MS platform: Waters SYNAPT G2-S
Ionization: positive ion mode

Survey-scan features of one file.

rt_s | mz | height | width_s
352 | 1165.829 | 1.7e4 | 5
352 | 1097.307 | 1.7e4 | 5
352 | 981.960 | 1.6e4 | 5
352 | 1168.517 | 1.6e4 | 7
352 | 982.649 | 1.6e4 | 7
352 | 1168.454 | 1.5e4 | 7
352 | 1099.779 | 1.4e4 | 10
352 | 888.727 | 1.2e4 | 7
352 | 1098.253 | 1.1e4 | 7
352 | 932.913 | 9.5e3 | 5
352 | 1097.254 | 9.1e3 | 10
352 | 1165.767 | 9.0e3 | 5
352 | 933.516 | 9.0e3 | 7
352 | 984.117 | 8.4e3 | 8
352 | 888.631 | 7.8e3 | 7
352 | 1096.601 | 7.5e3 | 7
352 | 935.165 | 6.4e3 | 4
352 | 1096.954 | 6.2e3 | 7
352 | 1096.547 | 5.5e3 | 4
352 | 1035.852 | 5.4e3 | 8
352 | 1108.077 | 5.2e3 | 7
352 | 981.333 | 4.3e3 | 7
353 | 1168.889 | 2.0e4 | 11
353 | 1039.014 | 1.8e4 | 9
353 | 1038.622 | 9.2e3 | 9
353 | 984.067 | 7.2e3 | 10
353 | 1096.426 | 7.1e3 | 5
353 | 1099.483 | 7.1e3 | 8
353 | 1167.520 | 6.3e3 | 8
353 | 983.960 | 5.9e3 | 8
353 | 1108.196 | 4.7e3 | 8
353 | 983.855 | 4.6e3 | 5
354 | 1170.202 | 1.2e5 | 13
354 | 1101.547 | 1.1e5 | 9
354 | 1170.265 | 1.1e5 | 14
354 | 1101.427 | 1.0e5 | 14
354 | 1170.327 | 1.0e5 | 12
354 | 1101.368 | 9.3e4 | 12
354 | 1170.139 | 9.0e4 | 13
354 | 1101.253 | 8.7e4 | 15
354 | 1101.310 | 8.7e4 | 13
354 | 1170.080 | 8.4e4 | 9
354 | 1040.238 | 8.3e4 | 8
354 | 1040.293 | 8.0e4 | 9
354 | 985.539 | 6.0e4 | 11
354 | 1101.191 | 6.0e4 | 11
354 | 985.646 | 5.5e4 | 11
354 | 985.487 | 5.1e4 | 8
354 | 1169.954 | 4.8e4 | 14
354 | 1101.133 | 4.0e4 | 11
354 | 985.437 | 3.8e4 | 12
354 | 1101.074 | 3.6e4 | 9
354 | 1040.014 | 3.4e4 | 9
354 | 984.645 | 3.0e4 | 15
354 | 1100.191 | 2.3e4 | 10
354 | 936.214 | 2.2e4 | 6
354 | 985.276 | 1.9e4 | 9
354 | 1038.572 | 1.0e4 | 7
354 | 935.365 | 8.1e3 | 7
354 | 1038.514 | 7.7e3 | 7
354 | 1172.578 | 6.5e3 | 7
354 | 984.010 | 6.3e3 | 7
354 | 1103.897 | 6.2e3 | 7
354 | 1103.428 | 4.8e3 | 8
354 | 1103.541 | 4.4e3 | 10
355 | 1169.264 | 8.0e4 | 13
355 | 1101.604 | 7.9e4 | 8
355 | 1169.387 | 7.6e4 | 13
355 | 1100.718 | 7.2e4 | 13
355 | 1100.602 | 7.1e4 | 8
355 | 1039.401 | 5.5e4 | 11
355 | 984.856 | 5.2e4 | 12
355 | 985.699 | 5.1e4 | 10
355 | 1169.140 | 5.0e4 | 9
355 | 1100.368 | 4.9e4 | 9
355 | 985.752 | 4.8e4 | 13
355 | 1039.680 | 4.2e4 | 14
355 | 1169.079 | 3.9e4 | 13
355 | 984.801 | 3.9e4 | 11
355 | 1169.015 | 3.5e4 | 9
355 | 1039.737 | 3.4e4 | 12
355 | 936.414 | 3.1e4 | 9
355 | 1039.237 | 3.0e4 | 14
355 | 1039.793 | 2.9e4 | 10
355 | 985.011 | 2.7e4 | 8
355 | 1039.845 | 2.5e4 | 8
355 | 1169.767 | 2.4e4 | 11
355 | 984.592 | 2.1e4 | 9
355 | 936.616 | 1.9e4 | 6
355 | 935.763 | 1.8e4 | 6
355 | 935.511 | 1.6e4 | 8
355 | 935.463 | 1.5e4 | 7
355 | 891.824 | 1.2e4 | 6
355 | 1040.960 | 1.0e4 | 7
355 | 891.629 | 9.2e3 | 6
355 | 891.682 | 8.9e3 | 6
355 | 936.061 | 8.2e3 | 6
355 | 1167.826 | 7.6e3 | 7
355 | 891.203 | 7.4e3 | 5
355 | 1171.449 | 7.2e3 | 6
355 | 1171.766 | 7.1e3 | 5
355 | 1099.543 | 7.0e3 | 10
355 | 1099.305 | 6.9e3 | 6
355 | 1037.845 | 6.4e3 | 7
355 | 1099.021 | 6.0e3 | 7
355 | 1038.124 | 5.8e3 | 10
355 | 1167.886 | 5.6e3 | 6
355 | 1172.015 | 5.1e3 | 7
355 | 1104.370 | 4.6e3 | 7
355 | 1176.394 | 4.0e3 | 7
355 | 1046.517 | 3.6e3 | 13
357 | 1040.681 | 4.1e4 | 10
357 | 1101.898 | 3.9e4 | 14
357 | 1170.704 | 3.6e4 | 13
357 | 984.694 | 3.6e4 | 10
357 | 1101.011 | 3.3e4 | 14
357 | 935.662 | 2.0e4 | 10
357 | 985.171 | 1.6e4 | 8
357 | 985.119 | 1.5e4 | 8
357 | 891.917 | 1.5e4 | 6
357 | 892.060 | 1.2e4 | 8
357 | 1041.016 | 8.7e3 | 5
357 | 1098.664 | 7.4e3 | 10
357 | 891.153 | 7.1e3 | 6
357 | 1171.829 | 6.8e3 | 6
357 | 1041.073 | 6.2e3 | 8
357 | 1171.888 | 6.1e3 | 6
357 | 1103.135 | 6.1e3 | 7
357 | 1176.767 | 5.5e3 | 6
357 | 1108.314 | 4.3e3 | 10
357 | 1107.195 | 4.2e3 | 7
357 | 1105.604 | 3.6e3 | 10
358 | 936.514 | 3.5e4 | 9
358 | 986.069 | 1.6e4 | 7
359 | 1101.485 | 1.5e5 | 8
359 | 1169.450 | 1.2e5 | 10
359 | 1100.546 | 1.2e5 | 8
359 | 1040.628 | 1.2e5 | 7
359 | 1101.719 | 1.2e5 | 11
359 | 1039.455 | 1.1e5 | 10
359 | 1101.778 | 1.1e5 | 9
359 | 1040.404 | 1.0e5 | 13
359 | 1100.660 | 1.0e5 | 13
359 | 936.464 | 9.4e4 | 4
359 | 1100.484 | 9.4e4 | 8
359 | 1040.571 | 9.1e4 | 11
359 | 984.907 | 8.0e4 | 11
359 | 1101.838 | 8.0e4 | 7
359 | 1102.015 | 7.8e4 | 5
359 | 1100.424 | 7.7e4 | 10
359 | 984.959 | 7.5e4 | 12
359 | 984.749 | 7.3e4 | 9
359 | 985.804 | 7.3e4 | 11
359 | 1169.578 | 7.2e4 | 7
359 | 985.594 | 7.0e4 | 12
359 | 1100.253 | 6.1e4 | 8
359 | 985.856 | 5.9e4 | 11
359 | 936.364 | 5.7e4 | 12
359 | 936.563 | 5.3e4 | 5
359 | 986.016 | 5.2e4 | 6
359 | 985.328 | 5.1e4 | 9
359 | 1039.181 | 5.0e4 | 6
359 | 1168.400 | 4.7e4 | 5
359 | 1100.955 | 4.7e4 | 8
359 | 985.383 | 4.4e4 | 8
359 | 1040.905 | 4.0e4 | 9
359 | 1098.188 | 4.0e4 | 6
359 | 984.384 | 3.9e4 | 5
359 | 1170.963 | 3.6e4 | 4
359 | 984.488 | 3.5e4 | 7
359 | 984.433 | 3.5e4 | 5
359 | 1039.127 | 3.1e4 | 9
359 | 935.915 | 3.0e4 | 5
359 | 1038.732 | 2.8e4 | 3
359 | 1099.664 | 2.7e4 | 6
359 | 935.316 | 2.5e4 | 3
359 | 1038.669 | 2.2e4 | 6
359 | 1102.076 | 2.1e4 | 13
359 | 1099.605 | 2.0e4 | 7
359 | 1037.347 | 1.8e4 | 3
359 | 1173.141 | 1.2e4 | 3
360 | 935.809 | 6.4e4 | 7
360 | 891.729 | 3.9e4 | 5
360 | 935.559 | 3.1e4 | 9
361 | 1169.200 | 8.3e4 | 13
361 | 1039.346 | 7.1e4 | 13
361 | 1169.889 | 6.2e4 | 11
361 | 1168.825 | 5.8e4 | 6
361 | 1100.901 | 5.6e4 | 12
361 | 1039.281 | 4.4e4 | 7
361 | 985.065 | 4.1e4 | 9
361 | 1107.724 | 2.8e4 | 10
361 | 1040.793 | 2.8e4 | 12
361 | 1168.335 | 2.4e4 | 10
361 | 983.641 | 2.3e4 | 9
361 | 1168.258 | 1.9e4 | 5
361 | 1172.453 | 1.7e4 | 8
362 | 1040.739 | 4.8e4 | 13
362 | 1170.885 | 4.7e4 | 5
362 | 985.907 | 3.5e4 | 14
362 | 1098.132 | 2.9e4 | 7
363 | 1181.830 | 4.1e4 | 9
363 | 1098.605 | 2.9e4 | 7
364 | 1112.220 | 1.3e5 | 9
364 | 1181.896 | 8.8e4 | 8
364 | 995.385 | 2.8e4 | 12
364 | 995.437 | 2.4e4 | 4
365 | 1112.143 | 8.5e4 | 5
365 | 995.339 | 4.6e4 | 10
366 | 1181.770 | 1.1e5 | 4
366 | 1182.084 | 4.8e4 | 7
366 | 1050.686 | 4.3e4 | 6
366 | 1182.273 | 2.8e4 | 5
366 | 1170.580 | 2.8e4 | 5
366 | 1182.153 | 2.4e4 | 6
366 | 1166.512 | 2.4e4 | 7
367 | 1181.703 | 8.5e4 | 5
367 | 1112.314 | 7.4e4 | 6
367 | 1050.514 | 6.5e4 | 5
367 | 1040.289 | 5.7e4 | 4
367 | 1169.635 | 5.2e4 | 4
367 | 1050.342 | 5.0e4 | 6
367 | 1112.730 | 3.2e4 | 10
367 | 1040.345 | 2.9e4 | 4
367 | 1039.562 | 2.8e4 | 8
367 | 1039.356 | 2.2e4 | 7
367 | 1102.005 | 2.0e4 | 5
367 | 1040.127 | 1.6e4 | 7
368 | 1050.572 | 9.5e4 | 4
368 | 1181.960 | 6.8e4 | 6
368 | 1101.375 | 4.3e4 | 7
368 | 985.438 | 2.6e4 | 5
368 | 1100.480 | 1.8e4 | 3
369 | 986.010 | 1.8e4 | 10
369 | 1168.951 | 1.6e4 | 7
369 | 1169.139 | 1.6e4 | 6
369 | 1036.679 | 1.4e4 | 7
370 | 1112.541 | 3.9e4 | 6
370 | 1112.602 | 2.5e4 | 4
370 | 1100.557 | 1.9e4 | 7
370 | 995.228 | 1.4e4 | 10
370 | 1101.310 | 1.2e4 | 7
371 | 985.693 | 1.7e4 | 4
371 | 1040.064 | 1.6e4 | 11
371 | 1036.568 | 1.2e4 | 5
371 | 985.798 | 7.6e3 | 9
373 | 1166.078 | 3.8e3 | 15
374 | 1112.194 | 1.8e4 | 12
374 | 985.637 | 1.7e4 | 3
374 | 1101.538 | 1.6e4 | 8
374 | 1112.779 | 1.2e4 | 8
375 | 1101.418 | 4.2e4 | 4
375 | 1036.837 | 4.2e4 | 4
375 | 1040.128 | 3.8e4 | 4
375 | 1039.283 | 3.3e4 | 7
375 | 1037.084 | 2.8e4 | 4
375 | 1040.574 | 2.4e4 | 4
375 | 1101.715 | 2.2e4 | 4
375 | 1101.190 | 1.8e4 | 6
375 | 936.561 | 1.5e4 | 6
375 | 935.761 | 1.2e4 | 3
375 | 936.465 | 1.1e4 | 7
375 | 1170.014 | 5.1e3 | 14
376 | 936.261 | 3.8e3 | 9
376 | 1039.903 | 2.9e3 | 10
377 | 936.319 | 2.1e4 | 8
377 | 936.515 | 1.7e4 | 7
377 | 982.430 | 1.5e4 | 6
377 | 982.225 | 9.5e3 | 6
377 | 984.484 | 9.2e3 | 8
377 | 936.608 | 8.5e3 | 5
377 | 1036.900 | 5.9e3 | 13
377 | 982.374 | 4.9e3 | 18
378 | 982.279 | 2.8e4 | 5
378 | 1169.887 | 1.9e4 | 4
378 | 985.538 | 1.8e4 | 4
378 | 1169.514 | 1.8e4 | 4
378 | 1050.404 | 1.5e4 | 4
378 | 1182.017 | 1.5e4 | 4
378 | 1170.829 | 1.5e4 | 8
378 | 1040.729 | 1.4e4 | 5
378 | 1169.133 | 1.2e4 | 4
378 | 1169.009 | 6.1e3 | 4
378 | 1040.014 | 4.1e3 | 9
379 | 1036.732 | 2.3e4 | 3
379 | 1101.242 | 2.0e4 | 9
379 | 1100.836 | 2.0e4 | 5
379 | 1101.012 | 1.9e4 | 4
379 | 1039.408 | 1.8e4 | 9
379 | 1097.964 | 1.6e4 | 7
379 | 1039.519 | 1.5e4 | 5
379 | 1036.789 | 1.0e4 | 11
379 | 1040.834 | 9.0e3 | 5
379 | 1039.786 | 5.8e3 | 9
380 | 936.359 | 1.9e4 | 7
380 | 1097.364 | 1.7e4 | 8
380 | 1097.479 | 5.1e3 | 16
380 | 1166.641 | 2.0e3 | 4
382 | 1097.728 | 4.2e4 | 7
382 | 1036.835 | 3.8e4 | 4
382 | 1040.241 | 3.6e4 | 4
382 | 1100.426 | 2.5e4 | 5
382 | 1101.308 | 1.8e4 | 7
382 | 1097.543 | 1.6e4 | 5
382 | 1039.129 | 1.4e4 | 6
382 | 1101.481 | 1.3e4 | 9
382 | 1169.389 | 1.2e4 | 5
382 | 1098.304 | 1.2e4 | 6
382 | 1036.685 | 1.1e4 | 4
382 | 1100.960 | 8.4e3 | 5
382 | 1166.015 | 8.1e3 | 5
382 | 1050.306 | 7.3e3 | 6
382 | 1169.824 | 3.6e3 | 14
383 | 1169.320 | 2.4e4 | 4
383 | 1169.076 | 1.9e4 | 4
383 | 1101.778 | 1.7e4 | 5
383 | 1166.448 | 1.7e4 | 5
383 | 1182.026 | 1.5e4 | 8
383 | 1170.389 | 1.5e4 | 4
383 | 1169.955 | 1.3e4 | 5
383 | 1181.574 | 1.3e4 | 5
383 | 1166.326 | 1.2e4 | 4
383 | 1097.839 | 1.2e4 | 8
383 | 982.071 | 1.1e4 | 5
383 | 1181.640 | 1.1e4 | 6
383 | 1101.885 | 1.1e4 | 7
383 | 1169.762 | 9.5e3 | 6
383 | 1170.706 | 9.1e3 | 5
383 | 1170.574 | 8.5e3 | 5
383 | 1108.120 | 6.8e3 | 6
383 | 1098.015 | 4.7e3 | 14
383 | 933.206 | 2.7e3 | 10
383 | 1050.588 | 2.6e3 | 14
384 | 984.745 | 1.9e4 | 8
384 | 985.634 | 1.8e4 | 9
384 | 985.906 | 1.3e4 | 8
384 | 982.174 | 1.3e4 | 8
385 | 1039.578 | 2.1e4 | 7
385 | 1040.058 | 1.7e4 | 6
385 | 1040.449 | 1.7e4 | 4
385 | 985.486 | 1.3e4 | 5
385 | 1039.840 | 1.2e4 | 9
385 | 985.068 | 1.0e4 | 7
385 | 985.004 | 9.5e3 | 10
385 | 995.179 | 8.2e3 | 13
385 | 984.700 | 7.0e3 | 8
385 | 1039.009 | 3.6e3 | 8
385 | 1112.369 | 2.8e3 | 8
386 | 985.740 | 2.4e4 | 7
386 | 984.793 | 1.9e4 | 7
386 | 1040.300 | 1.1e4 | 5
387 | 261.110 | 3.3e3 | 5
387 | 1112.549 | 2.7e3 | 6
387 | 1166.515 | 2.3e3 | 16
387 | 985.269 | 1.9e3 | 7
389 | 995.277 | 7.5e3 | 10
389 | 985.646 | 3.7e3 | 15
389 | 1039.621 | 3.1e3 | 19
389 | 984.849 | 2.7e3 | 11
389 | 1101.126 | 2.6e3 | 8
389 | 1112.487 | 2.5e3 | 5
389 | 1166.639 | 2.4e3 | 5
390 | 985.536 | 4.0e3 | 12
390 | 1036.901 | 3.6e3 | 10
390 | 1037.066 | 2.3e3 | 11
390 | 1098.071 | 2.2e3 | 12
390 | 984.642 | 1.7e3 | 8
391 | 1181.835 | 8.9e3 | 6
391 | 985.697 | 2.8e3 | 5
391 | 1037.013 | 2.0e3 | 21
391 | 985.219 | 1.8e3 | 12
392 | 1101.767 | 1.8e4 | 5
392 | 1097.917 | 1.7e4 | 9
392 | 1112.605 | 1.2e4 | 6
392 | 1100.891 | 8.9e3 | 6
392 | 985.432 | 1.8e3 | 25
393 | 1112.381 | 3.1e4 | 5
393 | 1050.681 | 8.8e3 | 6
393 | 1112.436 | 7.7e3 | 5
393 | 1050.568 | 5.6e3 | 8
393 | 984.903 | 2.2e3 | 22
394 | 1101.500 | 2.4e4 | 10
394 | 936.421 | 2.1e4 | 8
394 | 1097.541 | 1.6e4 | 6
394 | 1097.773 | 1.5e4 | 7
394 | 1101.834 | 1.5e4 | 6
394 | 995.387 | 7.5e3 | 8
394 | 1170.157 | 2.1e3 | 8
394 | 1168.946 | 1.7e3 | 16
395 | 1040.283 | 3.4e4 | 4
395 | 1036.681 | 2.0e4 | 4
395 | 1169.202 | 1.8e4 | 5
395 | 1181.984 | 1.7e4 | 8
395 | 1040.786 | 1.2e4 | 8
395 | 1169.642 | 1.2e4 | 8
395 | 1166.262 | 1.1e4 | 4
395 | 1036.960 | 7.5e3 | 8
395 | 1169.884 | 7.5e3 | 8
395 | 1181.898 | 6.6e3 | 4
395 | 1038.781 | 5.1e3 | 5
